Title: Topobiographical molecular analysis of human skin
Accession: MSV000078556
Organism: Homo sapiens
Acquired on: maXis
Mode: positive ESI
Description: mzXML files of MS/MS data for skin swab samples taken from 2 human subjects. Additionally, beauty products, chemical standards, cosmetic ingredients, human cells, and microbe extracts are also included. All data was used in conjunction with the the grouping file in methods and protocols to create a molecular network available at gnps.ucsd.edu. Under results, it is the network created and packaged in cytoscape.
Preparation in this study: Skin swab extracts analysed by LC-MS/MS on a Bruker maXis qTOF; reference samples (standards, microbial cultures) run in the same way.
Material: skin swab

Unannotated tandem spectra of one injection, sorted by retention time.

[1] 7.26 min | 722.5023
top: [283.2583; 381.1028; 709.4924]
high: [100.0845; 102.0854; 133.0878; 149.0925; 193.0954; 212.0662; 259.2039; 259.9599; 285.1006; 309.8983; 317.2137; 363.2962; 365.1445; 427.2250; 477.3301; 551.6251; 667.2358; 701.5406; 719.4846]

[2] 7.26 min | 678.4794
top: [365.1346; 678.4847]
high: [337.1035]
mid: [338.1071; 366.1390]
low: [105.0312; 107.0867; 166.1312; 202.9849; 244.1638; 335.1879; 335.6826; 339.1187; 347.2288; 367.0651; 367.1430; 548.7665; 623.2302; 674.5323; 675.4099; 675.5195; 675.9896]

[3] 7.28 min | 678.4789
top: [365.1342]
high: [337.1040]
mid: [338.1036; 366.1382; 678.4834]
low: [105.0309; 105.0696; 149.0996; 164.0746; 195.1005; 273.1960; 301.8453; 339.1107; 355.2355; 361.1882; 367.1487; 489.3478; 533.8258; 632.4504; 661.4518; 674.5248; 675.5444]

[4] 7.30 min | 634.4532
top: [634.4568]
mid: [613.4916; 631.4336; 631.5099]
low: [139.1178; 197.0102; 197.1079; 243.1457; 261.1104; 284.2724; 303.1662; 355.1193; 357.2682; 365.1370; 417.2932; 420.3488; 423.7347; 498.3624; 512.9858; 599.4290; 613.4558; 614.4744]

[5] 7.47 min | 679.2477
top: [365.1346]
high: [337.1027]
mid: [338.1060; 366.1374]
low: [367.1370; 675.4346; 677.4236; 677.4686]

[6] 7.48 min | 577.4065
top: [577.4112]
high: [309.2761; 337.1022; 365.1365]
mid: [261.1090; 313.2715; 366.1386; 568.8854; 569.4031; 575.3969]
low: [133.0849; 233.0838; 266.1508; 283.1545; 301.1539; 338.1074; 339.1101; 384.2460; 498.4205; 501.3704; 539.3926; 575.3497]

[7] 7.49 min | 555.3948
top: [309.2758; 555.3974]
mid: [111.1235; 133.0845; 203.1767; 265.2480; 310.2877; 367.7090; 479.3868; 539.3883; 539.8561; 546.8842; 547.3845; 553.3597]
low: [149.1289; 177.1152; 311.2542; 341.2457; 372.2252; 413.2664; 457.2863; 549.6843]

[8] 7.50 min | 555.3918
top: [309.2781; 555.4001]
mid: [133.0860; 310.2801; 546.8813; 547.3889; 547.8885; 549.3512; 549.8594]
low: [95.0830; 96.0896; 165.1231; 211.1321; 261.1017; 265.1755; 297.2348; 313.2708; 337.1045; 391.2262; 535.8725; 548.9109; 553.3752]

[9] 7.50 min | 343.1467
top: [163.0739]
high: [105.0332]
mid: [106.0351; 164.0794]
low: [155.1068; 169.1041; 175.0264; 178.0802; 233.1902; 249.1880; 263.1656; 296.8956; 301.1345; 303.1700; 311.1982; 341.2575]

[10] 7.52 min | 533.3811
top: [309.2771; 533.3861]
high: [524.8730; 525.3765]
mid: [310.2798; 337.1023; 525.2800; 525.8740; 527.3479; 527.8448; 528.3472; 531.3508]
low: [159.1038; 236.1473; 252.1625; 261.1344; 311.2826; 365.1375; 409.3110; 522.3315; 526.3741; 531.2570]

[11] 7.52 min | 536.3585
top: [309.2779]
high: [536.3644]
mid: [310.2787; 524.8702; 525.3712; 527.3493; 533.3867; 533.8861; 534.3843]
low: [95.0886; 140.1092; 147.1230; 254.1364; 337.1034; 365.1312; 375.2000; 379.1848; 406.1716; 517.7795; 527.8566; 533.2751; 534.3362]

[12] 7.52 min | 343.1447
top: [163.0749]
high: [105.0322]
mid: [164.0788]
low: [106.0359; 109.1003; 163.1795; 165.0745; 211.1841; 249.0435; 283.2070; 287.0610; 299.1848; 301.1516; 305.1775; 311.2301; 324.1919; 325.2093]

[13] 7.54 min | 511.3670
top: [309.2798; 511.3708]
high: [310.2792; 503.3546; 505.3286]
mid: [107.0742; 147.1228; 197.1971; 502.8591; 503.8633; 503.9746; 505.8311; 509.3398]
low: [109.0998; 121.0963; 139.1435; 149.1314; 183.0865; 237.1870; 295.2121; 503.4392; 504.0159]

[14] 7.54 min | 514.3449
top: [309.2790]
high: [502.8590; 505.3310; 511.3680; 511.8774]
mid: [121.1011; 122.1106; 133.0854; 136.1185; 177.0947; 259.1684; 295.6974; 310.2783; 311.2793; 367.1598; 481.3459; 491.8593; 503.3630; 504.3644; 505.8419; 505.9091; 512.3698]

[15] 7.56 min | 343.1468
top: [105.0320; 163.0746]
mid: [106.0372; 164.0801]
low: [105.0025; 111.1130; 151.1122; 167.0550; 217.1953; 221.1422; 245.1154; 265.1399; 304.2995; 309.2057; 313.1969; 323.2440; 341.0879; 341.2568]

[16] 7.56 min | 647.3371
top: [337.1019]
high: [647.3394]
mid: [149.0560; 315.2444; 527.3975]
low: [105.0345; 105.0657; 113.0600; 131.0726; 167.1321; 201.1112; 233.0505; 265.0945; 281.1416; 298.2674; 315.1142; 338.1068; 387.1666; 430.3992; 437.3481; 457.3756; 645.4461]

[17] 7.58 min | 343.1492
top: [163.0749]
high: [105.0326]
mid: [164.0757]
low: [95.0828; 106.0380; 107.0415; 150.0579; 172.1087; 205.0865; 211.1293; 247.1429; 271.1596; 279.1866; 279.2346; 291.1821; 307.2303; 309.2129; 311.2194; 341.2551; 341.2857]

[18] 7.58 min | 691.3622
top: [691.3668]
mid: [239.0875; 343.2653; 365.1300; 571.4171; 688.4406]
low: [102.0693; 144.0741; 155.1787; 172.1035; 177.1132; 183.1030; 229.1188; 261.1133; 283.1103; 302.1947; 318.9691; 337.1071; 540.2816; 572.4301; 681.5063; 689.4711]

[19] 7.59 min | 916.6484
top: [309.2764; 916.6547]
mid: [109.0999; 299.9178; 310.2834; 453.9634; 565.9636; 790.0042]
low: [97.0645; 123.1234; 179.1403; 194.1133; 297.2793; 335.2929; 461.3042; 566.0534; 577.3958; 657.9763; 678.6904; 807.9818; 899.6441; 900.6456]

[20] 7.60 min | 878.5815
top: [878.5841]
mid: [111.0795; 125.0968; 309.2774; 595.3279; 596.3232; 846.5607; 874.6275; 875.6442]
low: [99.0410; 179.1057; 188.1273; 239.0894; 310.2806; 311.2752; 335.2492; 425.3654; 509.3364; 517.3362; 676.8995; 707.4496; 876.6292]

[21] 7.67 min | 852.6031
top: [509.5062]
high: [848.9312]
mid: [130.1164; 173.2115; 245.2396; 268.2439; 283.3402; 309.3804; 337.2003; 350.4027; 369.3562; 489.4518; 491.5304; 507.4663; 510.6921; 520.4852; 653.6689; 693.6833; 745.5929; 849.8750; 849.9180; 850.7763]

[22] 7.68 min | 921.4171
top: [177.2021]
high: [105.0994; 799.8997]
mid: [123.1202; 178.2053; 322.1356; 345.3491; 377.4320; 399.4294; 545.5814; 546.5878; 566.3257; 599.6599; 600.6627; 678.3987; 745.8039; 790.4907; 800.8975; 918.0598; 919.0582]
low: [111.1135; 340.1617]

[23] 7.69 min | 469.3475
top: [449.6670]
high: [105.1019; 119.1582; 129.1677; 131.1672; 143.1786; 157.1854; 175.2121; 177.1964; 213.2435; 239.2971; 267.3236; 288.2993; 289.0460; 319.3846; 401.4731; 428.3808; 449.7402; 450.6717; 451.6726; 466.6682]
mid: [198.2343]

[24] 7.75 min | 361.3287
top: [163.0750]
mid: [105.0331; 164.0783]
low: [106.0369; 128.9869; 243.0982; 321.2122]

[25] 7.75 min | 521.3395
top: [313.2728; 521.3392]
high: [227.1241; 245.1404; 246.1417; 314.2741; 483.3643; 484.3690]
mid: [95.0808; 228.1315; 255.1135; 272.2569; 273.1346; 301.2172; 303.9943; 315.2715; 337.1129; 403.2120; 417.0580; 500.8558; 518.8658]
low: [169.1247]

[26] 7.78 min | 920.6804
top: [920.6845]
high: [565.9640]
mid: [97.1035; 229.9255; 257.9120; 450.3314; 451.9556; 453.9496; 454.9291; 563.9650; 569.3734; 579.3755; 675.9825; 677.9724; 678.9802; 789.9861; 903.6404; 917.5354]
low: [234.9540; 250.9107; 272.1421; 918.6678]

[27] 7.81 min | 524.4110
top: [524.4164]
high: [479.3896; 521.3429; 522.3488]
mid: [135.0789; 210.1535; 211.0990; 213.1500; 265.1296; 301.1752; 316.2860; 337.2172; 338.1049; 351.2891; 368.1812; 373.3492; 417.7356; 495.2909; 505.3991; 507.4706; 508.4340; 522.2242]

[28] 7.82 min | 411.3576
top: [411.3597]
mid: [396.4206]
low: [105.0758; 107.0828; 123.0572; 132.0576; 143.1043; 149.1312; 171.0824; 177.0865; 177.1315; 183.1168; 227.0946; 247.1989; 262.0410; 295.0484; 340.6765; 341.2455; 346.9137; 351.3082; 387.2133; 393.3590]

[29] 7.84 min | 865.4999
top: [523.3571]
high: [365.1334]
mid: [151.1483; 159.1237; 245.0654; 283.2667; 366.1408; 378.9639; 465.1035; 521.3444; 523.2676; 524.3603; 862.5414; 862.6069; 863.5120; 863.5601; 863.5994]
low: [261.2210; 484.3793; 558.3082; 597.3498; 703.6734]

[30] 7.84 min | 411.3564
top: [411.3611]
low: [95.0865; 96.0837; 97.9656; 105.0758; 107.0851; 119.0855; 123.1123; 131.0884; 133.0992; 141.1607; 158.1046; 165.1613; 177.0918; 207.0211; 256.2514; 258.2284; 261.1085; 303.2320; 394.3209; 396.4238; 404.1745]

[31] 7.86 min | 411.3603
top: [411.3603]
low: [91.0532; 107.0408; 107.0845; 108.0888; 109.1123; 123.1145; 131.0862; 149.1312; 166.0824; 173.1324; 195.1255; 216.1884; 233.2233; 279.0434; 293.2446; 339.1590; 353.3457; 369.3708; 374.2299; 383.1709; 396.4180]

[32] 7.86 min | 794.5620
top: [794.5695]
mid: [110.0300; 143.0805; 149.0924; 177.1288; 232.1225; 233.1535; 250.0830; 270.1583; 311.0295; 322.1687; 365.1451; 495.3092; 497.2890; 551.3026; 596.3373; 785.2891; 790.6188; 791.5369; 791.6207; 792.4785; 792.6166]

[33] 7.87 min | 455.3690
top: [455.3698]
mid: [109.0977; 314.2732; 361.3281]
low: [114.0663; 125.0958; 141.1168; 173.1566; 174.1567; 175.1104; 175.1315; 185.1341; 200.1536; 231.1905; 233.1775; 239.2371; 241.2337; 251.1783; 285.2179; 313.2599; 421.3726; 453.3661]

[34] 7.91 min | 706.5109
top: [365.1349]
high: [706.5155]
mid: [366.1351]
low: [91.0552; 134.0874; 135.0099; 163.0741; 177.0867; 216.1564; 241.1629; 244.0956; 339.2435; 344.1521; 367.1346; 377.1860; 377.2208; 394.2639; 431.2411; 435.2676; 443.6824; 667.4619; 685.8882]

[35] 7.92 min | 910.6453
top: [910.6543]
mid: [125.0969; 241.1042; 337.1194; 398.2532; 455.1504; 510.2478; 513.3287; 846.5610; 892.5747; 907.6477; 907.6935; 908.6167; 908.7330]
low: [173.1561; 195.0952; 211.1321; 351.2564; 421.2914; 453.2268; 617.3133; 787.2076]

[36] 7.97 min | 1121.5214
top: [1121.5249]
mid: [745.3400; 799.3915; 999.4926]
low: [105.0352; 111.0480; 171.0979; 177.0900; 178.0906; 377.1930; 379.2044; 545.2359; 599.2781; 600.2856; 602.2909; 746.3425; 800.3902; 1000.5011; 1001.4940; 1116.5520; 1117.5796; 1118.5768]

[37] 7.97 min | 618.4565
top: [618.4594]
high: [616.4468]
mid: [107.0825; 112.0790; 123.1145; 141.1134; 182.1973; 209.1117; 236.9667; 249.1563; 275.1599; 285.0030; 306.1053; 316.3006; 338.1102; 372.2518; 392.2371; 398.3346; 411.3445; 427.3530; 443.4224; 455.3713]

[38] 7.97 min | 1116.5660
top: [177.0910; 377.1941; 1116.5734]
high: [105.0308; 111.0411; 201.1083; 383.2084; 545.2308]
mid: [106.0358; 129.0516; 181.1013; 185.1341; 209.1319; 227.1186; 255.1578; 273.1731; 283.2704; 350.1056; 378.2043; 745.3356; 754.2138; 1075.0901]

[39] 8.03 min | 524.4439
top: [507.4282]
high: [508.4251]
mid: [133.0855; 177.1147; 221.1414; 283.1727; 313.2687; 313.3048; 357.3385; 507.3688; 508.3734; 521.3187]
low: [157.0840; 189.1731; 209.1464; 225.2529; 226.2596; 247.1365; 271.1513; 283.1440; 443.3305; 463.3931]

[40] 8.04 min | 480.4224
top: [463.3980]
high: [239.1482; 464.4019]
mid: [133.0869; 465.4097]
low: [127.1510; 134.0921; 141.1125; 153.1667; 177.1108; 195.1118; 195.1479; 205.1461; 233.1688; 269.7142; 313.3109; 314.3096; 358.3392; 432.3233; 445.8205; 463.6685; 480.4236]

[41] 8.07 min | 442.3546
top: [442.3532]
mid: [109.1019; 178.1623; 239.2369; 261.1054; 271.2411; 353.2823; 354.9884; 410.3412; 421.3279; 440.1422]

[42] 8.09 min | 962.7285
top: [962.7328]
mid: [231.1958]
low: [115.1108; 123.1145; 159.1162; 173.1519; 174.1559; 175.1315; 175.1631; 213.1270; 289.2388; 291.2157; 332.9487; 347.2766; 368.2657; 407.3041; 505.3386; 591.2941; 639.4598; 643.3873; 945.7018; 946.6964]

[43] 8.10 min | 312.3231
top: [312.3253]
mid: [149.0568]
low: [105.0316; 125.0923; 129.0659; 149.0778; 212.1781; 275.1974; 279.2623; 310.3075]

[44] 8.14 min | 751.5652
top: [751.5705]
mid: [174.1569; 231.1928; 310.2799; 337.0988; 365.1335; 503.3552; 507.3910; 549.3256; 732.7209; 743.0684; 748.5236; 749.4958]
low: [133.0856; 171.1137; 175.1286; 255.0532; 261.2148; 313.2744; 400.1201; 441.3779; 665.4866]

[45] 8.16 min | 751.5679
top: [751.5711]
mid: [231.1966; 251.1878; 731.4927; 743.0551; 749.4698; 749.5162]
low: [115.1091; 135.0860; 174.1516; 217.1425; 232.1256; 324.1238; 409.3833; 495.3492; 505.3460; 735.5308; 743.4745; 747.4759; 748.4725; 749.1829; 749.6103]

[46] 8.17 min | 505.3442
top: [505.3469]
mid: [467.3697]
low: [117.0519; 119.0868; 133.0969; 149.1312; 157.0913; 173.1585; 178.1278; 267.1571; 267.2611; 269.7076; 280.2669; 281.0763; 287.1754; 313.3233; 412.8135; 455.3535; 464.2335; 483.8455; 484.3792; 503.3413]

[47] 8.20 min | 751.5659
top: [749.4786; 751.5713]
mid: [141.1135; 337.0952; 445.3041; 749.4006]
low: [115.1116; 175.1444; 212.1385; 227.1216; 233.1715; 234.1686; 267.1961; 268.1101; 285.2079; 319.6650; 348.1516; 363.0194; 417.8133; 506.3570; 744.0598; 748.5177]

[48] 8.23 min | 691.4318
top: [691.4376]
mid: [125.0947; 211.0975; 227.1292; 415.2329; 483.3646; 654.4582]
low: [95.0847; 109.0979; 199.9963; 210.0733; 215.1463; 225.1546; 271.2282; 310.2746; 336.8712; 347.1844; 371.9301; 438.3299; 484.3719; 653.4503; 689.4570]

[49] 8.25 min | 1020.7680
top: [1020.7751]
mid: [117.0919; 364.2058; 1003.7769; 1018.7042]
low: [155.0818; 217.1013; 233.1717; 245.0373; 294.0349; 301.0962; 302.7094; 359.1846; 365.1398; 385.2284; 511.1457; 528.3369; 582.0289; 779.6164; 796.4262; 910.1924; 1018.5246]

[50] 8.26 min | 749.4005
top: [749.4091]
high: [365.1328; 629.4611]
mid: [173.1485; 214.1550; 231.1941; 233.1734; 241.1996; 269.7150; 291.2121; 298.7425; 309.2760; 331.2349; 347.2759; 405.3223; 415.2289; 743.0641; 743.5531; 744.0620; 747.4754; 747.5593; 747.6417]

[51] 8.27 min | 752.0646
top: [752.0756]
high: [749.4079]
mid: [233.1732; 365.1348; 748.4573; 750.4184]
low: [159.1163; 174.1437; 175.1357; 199.1368; 214.1820; 249.1376; 269.1627; 371.2553; 421.3605; 509.3946; 602.4413; 629.4744; 715.6271; 736.5084; 743.5589; 749.5528]

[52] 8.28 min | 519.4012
top: [510.8931]
high: [511.3974; 513.3700; 519.4064]
mid: [115.1119; 173.1535; 214.1579; 270.2192; 298.7414; 511.8932; 512.4001; 512.9025]
low: [178.0990; 233.1755; 243.1680; 251.1884; 269.7207; 328.7726; 365.1318; 475.8465; 503.3714; 513.8708]

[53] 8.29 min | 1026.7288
top: [1026.7330]
mid: [1021.7822; 1022.7838]
low: [102.1036; 122.0758; 201.1285; 231.1941; 234.1722; 261.1123; 289.2417; 305.1364; 427.3531; 485.3742; 562.3285; 600.4678; 618.7029; 716.4106; 986.0281; 990.9537; 1022.6079; 1023.6931; 1023.7874]

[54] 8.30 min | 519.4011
top: [510.8914; 511.3946]
high: [173.1528; 513.3708; 513.8712; 519.4038]
mid: [115.1111; 174.1555; 185.1262; 214.1532; 231.1952; 241.2022; 243.1754; 269.7209; 272.2014; 289.2361; 298.7374; 330.2375; 347.2777; 483.3696; 511.8905; 512.3876]

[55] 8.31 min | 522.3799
top: [522.3848]
high: [173.1517; 510.8924; 511.3897; 513.3718; 519.9083]
mid: [115.1123; 175.1336; 214.1529; 231.1925; 233.1761; 269.7186; 289.2347; 308.2515; 356.7852; 405.3272; 511.8906; 513.8728; 519.4070; 520.4069]
low: [243.1723; 298.7429]

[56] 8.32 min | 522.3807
top: [522.3851]
high: [173.1527; 510.8911; 511.3906; 513.3632; 519.9090]
mid: [115.1105; 119.0826; 174.1538; 214.1534; 231.1946; 233.1770; 243.1708; 269.7150; 272.1967; 301.2132; 365.2922; 447.2953; 511.8924; 513.8763; 519.4061; 520.4120]

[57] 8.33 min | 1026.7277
top: [1026.7384]
mid: [1021.7725; 1022.7764]
low: [117.0885; 143.0830; 153.0019; 155.0994; 157.0990; 173.1496; 190.1314; 258.1519; 288.0995; 290.2395; 346.2034; 349.1877; 406.3280; 433.3161; 436.2346; 545.3550; 1023.7145; 1023.7770; 1024.7766]

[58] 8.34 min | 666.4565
top: [666.4636]
mid: [109.1020; 121.0673; 255.1643; 267.1248; 267.1573; 335.2201; 366.1439; 411.3690; 599.4324; 622.4214; 663.4500; 663.4918; 664.4330]
low: [123.0837; 125.0946; 269.2476; 295.2053; 319.2282; 363.2886; 382.3466; 465.3440]

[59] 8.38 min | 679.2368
top: [365.1356]
high: [337.1025]
mid: [366.1380]
low: [122.0712; 179.1083; 209.1147; 243.1014; 255.1293; 283.2671; 338.1059; 339.1095; 367.1403; 542.8441; 659.4880; 676.6155; 677.4587]

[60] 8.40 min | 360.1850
top: [163.0739]
mid: [105.0327; 164.0775]
low: [106.0367; 165.0821; 166.0927; 207.1328; 221.1185; 297.3066; 305.2399; 316.7251]

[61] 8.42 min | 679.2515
top: [365.1351]
high: [337.1026; 366.1381]
mid: [338.1064]
low: [111.0817; 141.1019; 149.0878; 177.0855; 243.1275; 243.1554; 253.1456; 283.2647; 284.2611; 367.1387; 393.3489; 435.3757; 460.3486; 509.3772; 663.5080; 676.6124; 677.4623; 677.6035]

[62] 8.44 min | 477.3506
top: [477.3528]
low: [93.0696; 108.0910; 119.0848; 127.0748; 183.1299; 193.1175; 209.1609; 261.1121; 270.9861; 271.2316; 280.9300; 299.0509; 331.0219; 337.1039; 443.3878; 444.3975; 459.3892; 474.3726]

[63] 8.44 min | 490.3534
top: [490.3579]
high: [233.1128; 234.1120]
mid: [147.9610; 174.0809; 193.1203; 196.1408; 251.1310; 279.2265; 449.3486; 457.3163; 476.3969; 488.3610]
